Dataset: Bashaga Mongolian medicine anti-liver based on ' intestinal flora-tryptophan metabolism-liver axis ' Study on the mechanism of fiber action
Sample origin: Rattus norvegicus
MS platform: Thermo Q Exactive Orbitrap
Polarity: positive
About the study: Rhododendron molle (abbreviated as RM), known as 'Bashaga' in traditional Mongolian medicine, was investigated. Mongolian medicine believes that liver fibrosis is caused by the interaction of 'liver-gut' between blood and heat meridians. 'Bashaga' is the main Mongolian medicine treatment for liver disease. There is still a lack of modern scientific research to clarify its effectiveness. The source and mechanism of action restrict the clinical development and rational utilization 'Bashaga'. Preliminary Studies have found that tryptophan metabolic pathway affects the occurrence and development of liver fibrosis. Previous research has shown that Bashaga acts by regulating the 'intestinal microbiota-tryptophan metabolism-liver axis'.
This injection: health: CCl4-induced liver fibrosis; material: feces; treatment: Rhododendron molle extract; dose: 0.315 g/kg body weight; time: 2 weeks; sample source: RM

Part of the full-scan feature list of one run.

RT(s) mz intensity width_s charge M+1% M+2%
281 407.2790 2.7e6 11 1 30 -
283 228.2685 1.1e7 9 1 15 -
283 487.3052 2.6e6 28 1 37 -
285 275.1276 3.7e6 7 - - -
285 316.2845 3.6e6 7 - - -
288 469.3311 3.1e6 13 1 30 -
288 167.1431 2.6e6 9 - - -
290 209.1536 2.6e6 11 - - -
292 329.2473 1.4e7 11 1 24 -
292 387.3578 5.8e6 11 1 24 -
292 279.2317 5.7e6 17 1 19 -
292 297.2423 5.2e6 17 1 19 -
292 482.3298 4.9e6 9 1 27 -
292 355.2457 4.0e6 17 1 21 -
292 442.3010 3.8e6 11 - - -
292 347.2578 2.7e6 11 1 24 -
294 302.2688 8.5e6 9 - - -
296 391.2839 3.3e7 9 1 26 4
296 373.2735 3.0e7 13 1 26 -
298 473.3262 4.2e6 17 1 33 -
303 242.2841 2.7e6 11 - - -
307 345.0868 4.8e7 9 1 21 2
309 387.2529 6.7e6 11 1 27 -
309 274.2739 4.9e6 9 1 16 -
309 405.2635 3.7e6 11 1 25 -
314 389.2684 1.3e7 11 1 26 -
314 457.3312 8.1e6 15 1 31 -
314 423.2743 3.6e6 9 1 29 -
316 423.3216 2.5e7 11 1 24 3
316 445.3042 6.1e6 9 1 26 -
316 439.3205 4.0e6 22 1 31 -
318 110.0204 9.1e6 52 - - -
318 111.0206 5.4e6 81 - - -
320 595.3484 8.5e6 11 1 34 9
320 425.3411 4.7e6 13 1 29 -
320 617.3303 3.8e6 11 1 37 -
320 443.3518 3.1e6 19 1 35 8
322 471.3468 7.0e6 11 1 30 -
322 485.3257 4.1e6 13 1 33 -
322 453.3360 3.9e6 13 1 32 -
322 500.3426 3.8e6 13 1 25 5
322 330.2637 2.9e6 9 - - -
325 277.2161 2.9e6 13 1 23 -
329 318.3000 1.0e7 9 1 23 -
329 367.3316 7.1e6 9 1 22 -
331 375.2889 5.3e7 9 1 25 4
331 407.2789 5.7e6 11 1 24 -
331 102.0343 4.0e6 207 - - -
331 429.2608 3.3e6 9 1 30 -
331 302.3050 3.2e6 9 - - -
333 270.3153 5.4e7 9 1 20 -
333 459.2831 2.7e6 9 1 36 12
335 288.2894 4.4e7 15 1 18 2
335 270.2789 3.7e6 15 - - -
338 413.2658 4.4e6 8 1 31 -
338 489.3192 3.4e6 11 - - -
340 357.2785 1.8e9 8 1 26 4
340 339.2679 5.6e7 8 1 25 4
340 221.1534 4.7e7 8 1 18 -
340 161.1324 2.4e7 8 1 12 -
340 275.2003 1.5e7 8 1 19 -
340 373.2003 1.2e7 8 1 27 -
340 175.1481 1.1e7 8 1 16 -
340 321.2575 1.0e7 8 1 23 -
340 247.1690 9.3e6 8 1 16 -
340 135.1168 9.2e6 8 1 11 -
340 785.5911 8.0e6 8 1 48 -
340 243.2105 7.6e6 8 1 20 -
340 391.2108 7.5e6 8 1 23 -
340 189.1636 7.1e6 8 1 18 -
340 207.1378 6.0e6 8 1 15 -
340 147.1168 5.2e6 8 1 10 -
340 215.1793 4.9e6 11 1 18 -
340 203.1794 4.7e6 11 - - -
340 475.3395 4.6e6 11 1 41 -
340 289.2159 4.5e6 8 1 20 -
340 229.1949 4.4e6 8 1 18 -
340 118.0653 4.2e6 11 - - -
340 195.1379 4.2e6 8 1 15 -
340 181.1222 4.2e6 8 1 14 -
340 344.3159 4.2e6 8 - - -
340 149.1325 4.0e6 11 1 10 -
340 261.1847 3.7e6 8 1 14 -
340 447.2185 3.7e6 8 1 26 43
340 133.1012 3.6e6 11 - - -
340 616.4051 3.5e6 8 2 72 -
340 235.1690 3.4e6 11 1 13 -
340 201.1637 3.4e6 8 1 21 -
340 119.0857 3.0e6 11 - - -
340 163.1480 3.0e6 8 - - -
340 203.1430 2.8e6 8 - - -
340 233.1534 2.8e6 11 - - -
340 257.2261 2.8e6 8 1 26 -
342 281.2473 1.1e7 8 1 17 -
342 263.2368 5.0e6 8 1 24 -
342 431.2762 4.3e6 8 1 19 -
342 299.2577 4.1e6 8 - - -
344 617.3301 3.8e6 8 1 43 -
346 270.3153 2.6e8 8 1 19 2
346 286.2737 9.8e6 15 1 21 -
346 595.3483 6.6e6 13 1 52 -
346 407.3266 5.3e6 8 1 24 -
346 447.3194 3.6e6 6 1 24 -
346 425.3392 3.4e6 11 - - -
348 597.3640 1.7e8 8 1 39 7
348 619.3457 5.4e7 8 1 38 8
348 180.1018 1.7e7 11 1 11 -
348 455.3153 4.3e6 13 1 29 -
348 443.3517 2.7e6 8 1 35 -
350 282.2789 1.7e7 9 1 20 -
350 300.2895 1.1e7 9 1 17 -
352 473.3255 3.6e6 23 1 29 -
358 391.2838 1.4e8 6 1 26 3
358 450.4050 9.3e6 12 1 25 -
358 443.2879 8.9e6 8 1 26 -
358 501.3206 7.7e6 8 1 32 -
358 470.2958 7.1e6 6 - - -
358 403.2952 5.5e6 6 1 28 -
358 396.3103 5.5e6 6 1 30 -
358 558.3847 5.0e6 8 1 31 -
358 284.3309 4.7e6 8 1 16 -
358 421.3061 4.1e6 12 1 24 -
358 351.3368 3.7e6 8 - - -
360 373.2733 4.2e7 10 1 25 2
363 355.2627 1.7e7 12 1 23 -
363 135.0805 4.9e6 12 1 8 -
363 226.1224 4.5e6 9 1 20 -
365 302.3051 1.1e8 12 1 20 2
365 297.2422 1.8e7 9 1 21 2
365 279.2316 1.5e7 9 1 18 -
365 315.2526 7.7e6 9 1 18 -
365 337.2346 7.6e6 9 1 23 -
365 284.2945 7.4e6 12 1 22 -
371 330.3000 5.8e6 11 1 20 -
373 425.3411 1.2e7 11 1 30 -
373 441.3363 4.9e6 13 1 27 -
376 357.2785 1.4e8 15 1 26 3
376 339.2680 1.1e7 13 1 25 3
376 669.4903 1.0e7 9 1 39 7
376 457.3309 8.4e6 11 1 32 -
376 311.1850 7.5e6 9 1 16 -
376 439.3205 5.5e6 11 1 31 -
376 443.3519 5.2e6 11 1 34 -
376 647.5085 3.1e6 24 1 41 9
376 483.3443 2.9e6 9 1 28 -
378 298.3467 2.6e7 11 1 21 -
378 375.2891 1.6e7 9 1 25 3
378 426.2611 6.9e6 9 1 23 -
380 111.0205 4.8e6 24 - - -
380 110.0204 4.7e6 69 - - -
380 453.3360 2.9e6 13 1 30 -
382 300.2895 2.7e7 9 1 20 -
384 487.3415 5.0e6 9 1 31 -
386 391.2839 8.2e7 9 1 25 39
386 376.2591 7.3e7 9 1 22 3
386 373.2734 5.5e7 9 1 26 -
386 316.3208 4.2e7 9 1 19 2
386 355.2629 3.9e7 9 1 27 -
386 413.2658 2.4e7 9 1 26 3
386 803.5420 1.0e7 9 1 51 -
386 398.2410 9.3e6 9 1 20 -
386 309.2574 8.3e6 9 1 24 -
386 337.2522 4.0e6 9 1 29 -
386 498.2437 3.0e6 9 - - -
386 421.3177 2.9e6 9 1 18 -
386 409.3424 2.9e6 11 1 26 -
386 691.5717 2.8e6 9 - - -
391 323.2215 2.7e6 9 1 21 -
393 415.2112 9.1e6 9 1 24 -
395 528.3374 3.0e6 13 1 27 5
397 286.3103 6.8e6 13 1 18 -
399 371.2579 2.6e6 11 1 25 -
401 455.3154 8.2e6 9 1 32 -
401 437.3049 5.7e6 9 1 29 -
404 314.3051 5.9e6 9 1 21 -
404 297.2423 3.5e6 11 1 19 -
406 440.2769 2.3e7 11 1 20 3
406 443.3519 1.5e7 17 1 31 5
408 441.3360 3.5e7 9 1 30 -
408 459.3465 1.8e7 11 1 30 -
408 423.3253 1.1e7 13 1 29 -
408 483.3442 8.4e6 9 1 29 -
408 284.2946 5.9e6 11 1 18 -
408 177.1638 3.7e6 13 1 15 -
408 328.3207 3.7e6 11 1 21 -
408 310.3102 2.8e6 11 1 22 -
410 183.0805 3.4e7 11 1 14 1
410 118.0654 3.5e6 11 - - -
410 473.3259 3.1e6 20 1 32 -
414 425.3411 1.6e7 15 1 30 -
417 112.0183 2.8e6 75 - - -
419 209.1536 4.2e6 9 1 15 -
423 427.3568 2.8e7 9 1 32 5
423 409.3462 8.9e6 9 1 30 -
423 445.3675 3.0e6 9 1 32 -
425 316.3208 1.0e7 9 1 18 -
425 260.0739 7.5e6 9 - - -
430 298.3103 3.3e6 9 1 21 -
432 441.3359 1.7e7 13 1 31 -
432 478.2923 5.7e6 8 1 21 -
432 423.3253 4.8e6 19 1 32 -
432 851.6386 3.0e6 6 1 40 -
432 177.1637 2.9e6 13 - - -
434 357.2784 1.7e9 10 1 27 3
434 785.5912 6.2e8 10 1 54 15
434 339.2679 1.2e8 10 1 25 3
434 807.5729 9.8e7 10 1 54 15
434 375.2889 5.4e7 10 1 24 3
434 415.2812 4.3e7 10 1 29 -
434 767.5808 3.3e7 8 1 43 14
434 321.2573 2.0e7 10 1 26 -
434 215.1793 1.8e7 10 1 19 -
434 604.3236 1.6e7 10 1 34 6
434 195.1379 1.1e7 10 1 15 -
434 229.1949 1.0e7 10 1 19 -
434 275.2003 9.6e6 10 1 14 -
434 247.1690 8.0e6 10 1 19 -
434 175.1481 7.7e6 10 - - -
434 135.1168 7.6e6 10 - - -
434 161.1324 7.5e6 10 1 15 -
434 415.3199 6.7e6 10 1 20 -
434 839.5099 6.4e6 10 1 35 41
434 203.1794 6.3e6 10 1 18 -
434 147.1168 5.9e6 10 1 9 -
434 263.2003 5.3e6 10 - - -
434 133.1012 5.3e6 10 - - -
434 118.0653 5.2e6 10 - - -
434 119.0857 5.1e6 10 - - -
434 201.1636 5.1e6 10 1 21 -
434 261.1847 5.0e6 10 1 26 -
434 235.1690 4.4e6 10 1 6 -
434 301.2158 4.4e6 10 - - -
434 181.1222 4.2e6 10 - - -
434 149.1325 4.0e6 10 - - -
434 608.4184 4.0e6 8 2 95 -
434 159.1168 3.9e6 10 - - -
434 146.0600 3.7e6 13 - - -
434 121.1014 3.7e6 10 - - -
434 431.2556 3.6e6 8 - - -
434 468.3678 3.5e6 8 1 32 -
434 249.1847 3.4e6 10 - - -
434 473.3235 3.2e6 8 1 41 -
434 582.3417 3.1e6 13 1 55 -
434 187.1480 3.1e6 10 - - -
434 192.0654 3.0e6 13 - - -
434 426.3570 3.0e6 12 - - -
434 163.1480 2.9e6 10 - - -
434 410.3267 2.7e6 6 - - -
434 456.3075 2.6e6 8 - - -
434 107.0859 2.6e6 8 - - -
436 243.2105 1.5e7 10 1 22 -
436 189.1637 7.7e6 10 1 19 -
436 221.1534 7.4e6 10 1 20 -
436 531.2725 5.6e6 12 1 32 32
436 357.2486 4.9e6 10 - - -
436 207.1378 4.4e6 10 - - -
436 490.2459 3.3e6 12 1 38 37
438 520.3394 1.2e7 10 1 30 -
438 783.5754 1.0e7 6 1 58 -
438 542.3212 1.0e7 8 - - -
438 342.3366 5.9e6 10 1 21 -
438 473.2401 3.9e6 8 1 24 -
438 544.3402 2.7e6 12 1 52 -
440 373.2734 3.1e7 8 1 26 -
440 355.2631 3.1e7 8 1 24 31
440 408.3104 1.5e7 8 1 29 3
440 413.2658 1.1e7 8 1 31 -
440 500.2591 8.6e6 10 1 25 -
440 337.2523 4.8e6 8 1 26 -
442 427.3570 8.5e6 8 1 31 -
442 149.0962 6.6e6 11 1 11 -
442 110.0204 6.0e6 61 - - -
442 409.3461 3.9e6 8 1 28 -
442 263.1641 2.9e6 6 - - -
446 394.2774 3.2e6 9 1 25 -
449 313.2735 3.8e6 11 1 21 -
451 457.3310 4.4e7 9 1 32 -
451 369.2423 6.2e6 9 1 23 -
451 439.3205 4.2e6 9 1 29 -
453 540.3683 4.7e6 13 1 35 -
457 459.3470 3.4e6 9 1 30 -
457 399.3256 2.7e6 13 1 28 -
460 351.2529 4.0e6 11 1 20 -
462 454.2926 3.6e7 11 1 23 4
462 237.2212 1.0e7 9 1 16 -
462 255.2317 1.0e7 9 1 17 -
462 219.2107 5.0e6 9 1 18 -
464 277.2161 3.7e6 11 1 18 -
464 457.3673 2.6e6 11 1 32 -
466 383.3307 2.7e6 11 1 28 -
470 371.2942 3.2e7 9 1 27 3
473 496.3397 2.6e7 9 1 25 4
473 300.2718 8.2e6 11 1 18 -
473 428.3733 4.1e6 9 1 33 4
479 329.2684 6.5e6 11 1 21 -
479 443.3518 5.5e6 9 1 30 -
479 351.2504 4.1e6 11 1 20 -
479 311.2578 3.4e6 11 1 17 -
479 423.3619 2.9e6 11 1 35 -
479 297.2423 2.8e6 11 1 21 -
481 415.3204 8.7e6 9 1 28 -
481 279.2317 8.6e6 11 1 18 -
481 468.3683 3.3e6 9 1 32 -
484 431.3116 3.0e6 13 1 23 -
484 401.3413 2.9e6 11 1 28 -
486 480.3082 5.6e6 11 1 27 -
488 439.3204 6.6e6 9 1 30 -
490 438.2976 3.8e6 9 1 20 -
492 326.2873 6.7e6 17 1 22 5
497 409.3462 1.7e7 11 1 31 -
497 427.3570 1.5e7 11 1 34 -
497 522.3552 6.8e6 11 1 29 -
497 365.2684 2.9e6 9 - - -
497 205.1586 2.7e6 11 - - -
499 281.2473 5.4e7 11 1 19 2
499 425.3410 1.6e7 11 1 30 -
499 299.2579 1.2e7 15 1 17 3
499 235.1691 6.9e6 11 1 16 -
499 457.3309 4.4e6 11 1 33 -
499 193.1587 2.7e6 9 1 14 -
501 443.3517 3.5e7 9 1 29 4
501 565.3721 3.9e6 9 1 35 -
503 317.2085 3.5e6 17 - - -
510 359.2942 6.3e6 9 1 24 -
512 263.2369 3.7e7 9 1 20 2
512 245.2263 1.0e7 9 1 20 -
512 277.2161 5.8e6 19 - - -
512 355.1776 5.3e6 9 1 18 37
512 295.2266 3.7e6 17 1 19 -
512 330.2636 3.1e6 9 - - -
518 277.1797 1.2e7 9 1 18 -
518 262.1437 5.2e6 7 - - -
518 409.3312 3.2e6 9 1 27 -
523 409.3461 2.2e7 9 1 32 -
523 427.3570 1.2e7 9 1 34 -
523 427.2819 3.7e6 9 - - -
523 453.3185 3.0e6 9 - - -
523 405.2999 2.7e6 9 - - -
527 425.3413 5.5e6 11 1 32 -
529 439.3570 4.0e6 9 1 31 -
529 383.2944 3.5e6 7 1 25 -
534 379.2841 1.0e7 9 1 25 -
534 459.3467 9.5e6 9 1 29 -
534 441.3362 8.2e6 11 1 30 -
534 279.2318 6.2e6 22 1 17 -
534 423.3255 3.9e6 11 1 32 -
534 409.3310 2.8e6 9 1 25 -
536 214.2165 3.1e6 9 1 11 -
540 434.2934 4.2e6 9 1 24 -
540 141.9834 3.7e6 122 - - -
542 427.3570 7.7e6 9 1 33 -
542 279.1591 5.2e6 11 1 17 -
545 149.0234 3.0e7 11 1 9 -
545 205.0860 4.1e6 11 1 13 -
545 297.2423 3.0e6 22 1 17 -
547 283.2631 5.3e7 11 1 19 -
547 265.2526 4.5e7 11 1 19 -
547 247.2420 1.3e7 11 1 18 -
547 344.2794 4.9e6 11 1 23 -
547 312.3259 2.9e6 24 1 23 -
547 432.3142 2.8e6 11 1 23 -
549 359.2942 5.0e7 11 1 26 4
549 341.2838 9.1e6 11 1 29 -
549 323.2732 3.1e6 9 - - -
551 409.3464 4.8e6 13 - - -
551 483.3445 4.2e6 9 1 30 -
553 441.3362 1.0e7 9 1 34 -
553 423.3256 2.9e6 9 - - -
555 328.3030 6.1e6 11 1 21 10
558 482.3239 3.8e6 9 1 25 -
558 455.3132 3.4e6 13 1 39 -
558 399.3255 2.7e6 11 1 34 -
560 265.2525 1.2e8 8 1 19 2
560 283.2630 1.2e8 8 1 19 2
560 247.2419 2.8e7 8 1 20 -
560 398.2198 9.2e6 8 1 24 40
560 470.3234 4.6e6 8 1 24 -
560 199.1693 4.0e6 8 1 13 18
560 227.2004 3.9e6 8 - - -
560 439.2462 3.9e6 8 1 21 38
560 213.1848 3.7e6 8 1 15 -
560 185.1537 3.6e6 8 - - -
560 209.1900 3.6e6 8 - - -
560 163.1481 3.6e6 8 1 15 -
560 195.1744 3.5e6 8 - - -
560 149.1325 3.4e6 11 1 12 -
560 181.1587 3.4e6 8 - - -
560 448.3418 3.3e6 8 - - -
560 345.2373 3.3e6 8 - - -
560 153.1274 3.2e6 8 - - -
560 167.1430 3.2e6 8 - - -
560 466.3052 3.1e6 8 - - -
560 171.1379 3.0e6 8 - - -
560 467.3125 2.8e6 11 1 25 -
560 191.1794 2.7e6 11 1 15 -
560 396.2193 2.7e6 11 1 24 -
560 135.1169 2.7e6 11 - - -
562 436.3394 9.4e6 8 1 27 6
562 396.3471 7.2e6 8 1 30 4
562 414.3575 2.8e6 8 - - -
